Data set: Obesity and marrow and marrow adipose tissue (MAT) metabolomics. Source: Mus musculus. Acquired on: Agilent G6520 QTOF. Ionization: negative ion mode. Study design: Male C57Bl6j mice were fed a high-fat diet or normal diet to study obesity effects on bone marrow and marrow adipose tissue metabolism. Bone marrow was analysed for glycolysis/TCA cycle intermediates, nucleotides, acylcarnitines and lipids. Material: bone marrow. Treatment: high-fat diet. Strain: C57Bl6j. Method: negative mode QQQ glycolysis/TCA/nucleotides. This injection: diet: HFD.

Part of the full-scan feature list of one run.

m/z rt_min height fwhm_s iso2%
706.733 9.41 1.4e3 14 -
96.922 9.41 1.4e3 96 -
509.014 9.41 1.4e3 21 -
1040.587 9.41 1.4e3 18 -
707.692 9.41 1.3e3 26 -
948.606 9.41 1.3e3 38 -
1116.523 9.41 1.3e3 15 -
1110.561 9.41 1.2e3 8 -
964.640 9.41 1.2e3 12 -
176.984 9.42 4.5e3 201 -
566.779 9.42 2.7e3 32 -
606.776 9.42 2.0e3 32 -
798.633 9.42 1.8e3 15 -
982.615 9.42 1.7e3 11 -
622.908 9.42 1.5e3 10 -
528.737 9.44 2.1e3 10 -
532.817 9.44 1.9e3 26 -
830.676 9.44 1.5e3 11 -
787.677 9.44 1.4e3 30 -
976.601 9.44 1.3e3 24 -
726.714 9.44 1.2e3 40 -
534.887 9.44 1.2e3 15 -
904.602 9.46 1.8e3 49 78
886.636 9.46 1.7e3 42 -
514.796 9.46 1.7e3 58 -
534.814 9.46 1.6e3 25 -
990.606 9.46 1.5e3 19 -
810.696 9.46 1.3e3 13 -
944.607 9.46 1.3e3 17 -
640.785 9.47 1.3e3 7 -
972.608 9.47 1.3e3 26 -
510.933 9.47 1.2e3 6 -
828.671 9.49 2.3e3 100 -
255.107 9.49 1.5e3 30 -
858.696 9.49 1.4e3 9 -
992.594 9.49 1.4e3 45 -
570.744 9.49 1.4e3 24 -
470.854 9.51 2.1e3 51 -
131.083 9.51 1.8e3 88 -
1038.593 9.51 1.5e3 24 -
626.716 9.51 1.3e3 11 -
572.752 9.51 1.3e3 57 -
680.720 9.52 3.1e3 96 -
1052.576 9.52 1.2e3 19 -
890.650 9.52 1.2e3 5 -
484.972 9.52 1.2e3 14 -
550.950 9.54 1.5e3 18 -
900.616 9.54 1.4e3 25 -
580.820 9.56 1.7e3 6 -
632.779 9.56 1.4e3 13 -
847.630 9.56 1.3e3 28 -
616.741 9.57 2.4e3 105 -
634.708 9.57 2.1e3 55 -
884.650 9.57 1.8e3 27 -
578.737 9.57 1.5e3 10 -
462.766 9.59 3.3e3 115 -
462.258 9.59 2.9e3 9 -
662.751 9.61 3.6e3 100 -
586.699 9.61 1.9e3 12 -
446.817 9.61 1.6e3 108 -
734.664 9.61 1.5e3 12 -
518.856 9.61 1.4e3 17 -
810.715 9.61 1.2e3 9 -
526.812 9.61 1.2e3 17 -
532.898 9.62 2.2e3 20 -
508.848 9.62 2.0e3 29 -
604.860 9.62 1.6e3 9 -
899.612 9.62 1.3e3 8 -
320.890 9.64 3.1e3 177 -
720.714 9.64 2.9e3 77 -
532.818 9.64 1.5e3 14 -
906.615 9.64 1.5e3 9 -
678.715 9.64 1.5e3 35 -
636.708 9.64 1.3e3 15 -
769.665 9.64 1.2e3 23 -
461.254 9.66 2.9e3 9 -
874.664 9.66 2.0e3 18 -
674.704 9.66 1.8e3 4 -
838.646 9.66 1.5e3 13 -
1008.571 9.66 1.5e3 19 -
786.677 9.67 2.4e3 7 -
552.775 9.67 1.6e3 33 -
870.649 9.67 1.4e3 16 -
830.665 9.67 1.3e3 16 -
982.617 9.67 1.3e3 12 -
692.665 9.67 1.3e3 23 -
813.654 9.67 1.2e3 12 -
622.821 9.69 2.0e3 12 -
798.644 9.69 1.4e3 14 -
742.673 9.69 1.4e3 30 -
614.746 9.71 2.7e3 107 -
624.749 9.71 2.4e3 17 -
848.625 9.71 1.4e3 4 -
386.861 9.72 3.8e3 198 -
157.012 9.72 1.9e3 13 -
674.709 9.72 1.8e3 11 -
296.927 9.72 1.5e3 26 -
838.662 9.72 1.5e3 21 -
690.667 9.72 1.4e3 21 -
381.086 9.74 2.6e3 12 -
790.661 9.74 1.6e3 24 -
486.812 9.74 1.4e3 53 -
584.702 9.74 1.3e3 24 -
722.708 9.76 2.8e3 73 -
568.736 9.76 2.2e3 29 -
192.990 9.76 1.9e3 12 -
404.888 9.76 1.5e3 16 -
850.642 9.76 1.3e3 11 -
840.641 9.76 1.2e3 6 -
798.630 9.77 1.5e3 14 -
742.665 9.77 1.5e3 5 -
520.747 9.77 1.5e3 27 -
716.690 9.77 1.4e3 32 -
176.046 9.77 1.3e3 18 -
574.749 9.79 3.4e3 77 -
419.065 9.79 1.6e3 38 -
530.736 9.79 1.3e3 42 -
174.040 9.81 3.9e3 16 -
634.704 9.81 2.2e3 25 -
586.700 9.81 2.0e3 98 -
227.202 9.81 1.8e3 315 -
307.068 9.81 1.6e3 8 -
152.939 9.81 1.6e3 91 -
588.699 9.81 1.5e3 27 -
638.791 9.81 1.3e3 8 -
165.040 9.82 4.5e3 8 -
672.729 9.82 1.7e3 20 -
205.083 9.82 1.7e3 24 -
316.808 9.82 1.3e3 36 -
530.744 9.82 1.3e3 18 -
740.673 9.84 2.4e3 71 -
950.612 9.84 1.4e3 28 -
570.737 9.84 1.4e3 22 -
826.671 9.86 2.0e3 18 -
406.805 9.86 1.3e3 114 -
622.762 9.87 3.4e3 39 -
892.650 9.87 1.8e3 24 -
934.635 9.87 1.6e3 20 -
922.662 9.87 1.3e3 10 -
306.026 9.87 1.3e3 8 -
868.659 9.87 1.2e3 8 -
818.707 9.89 1.5e3 16 -
758.744 9.91 2.1e3 26 -
874.676 9.91 1.9e3 32 -
436.079 9.91 1.7e3 29 -
362.974 9.91 1.7e3 10 -
858.712 9.91 1.4e3 35 -
982.633 9.91 1.4e3 32 -
516.789 9.92 4.8e3 193 -
468.783 9.92 3.7e3 164 -
930.689 9.92 1.7e3 26 -
1028.636 9.92 1.6e3 32 -
884.669 9.92 1.5e3 11 -
932.646 9.92 1.4e3 30 -
942.642 9.92 1.3e3 11 -
890.658 9.92 1.3e3 6 -
452.814 9.94 3.5e3 202 -
718.761 9.94 3.3e3 22 -
672.745 9.94 1.5e3 8 -
876.669 9.94 1.5e3 14 -
578.738 9.94 1.5e3 13 -
437.076 9.96 5.7e3 35 -
460.814 9.96 2.7e3 40 -
1152.579 9.96 1.8e3 10 -
267.026 9.96 1.8e3 9 -
303.002 9.96 1.8e3 7 -
922.674 9.96 1.7e3 38 -
156.963 9.96 1.5e3 131 -
1154.565 9.96 1.4e3 23 -
344.851 9.97 5.1e3 197 -
306.855 9.97 4.3e3 193 -
670.761 9.97 2.6e3 42 -
652.791 9.97 2.0e3 27 -
287.050 9.97 1.9e3 6 -
712.752 9.97 1.7e3 23 -
826.682 9.97 1.5e3 25 -
532.891 9.97 1.5e3 9 -
864.697 9.97 1.5e3 43 -
628.811 9.97 1.3e3 11 -
1104.575 9.97 1.3e3 20 -
334.898 9.99 5.5e3 67 -
354.861 9.99 3.3e3 169 -
288.890 9.99 3.1e3 106 -
415.184 9.99 2.3e3 16 -
268.925 9.99 2.2e3 79 -
588.834 9.99 1.7e3 54 -
532.818 9.99 1.6e3 24 -
122.968 10.01 5.3e3 123 -
510.774 10.01 2.9e3 175 -
558.782 10.01 2.5e3 53 -
394.855 10.01 2.3e3 176 -
606.785 10.01 1.8e3 15 -
740.679 10.01 1.5e3 8 -
470.858 10.01 1.4e3 11 -
508.842 10.01 1.3e3 6 -
724.708 10.01 1.2e3 43 -
882.689 10.02 1.8e3 34 -
580.822 10.02 1.7e3 9 -
410.823 10.04 5.4e3 205 -
566.772 10.04 2.3e3 39 -
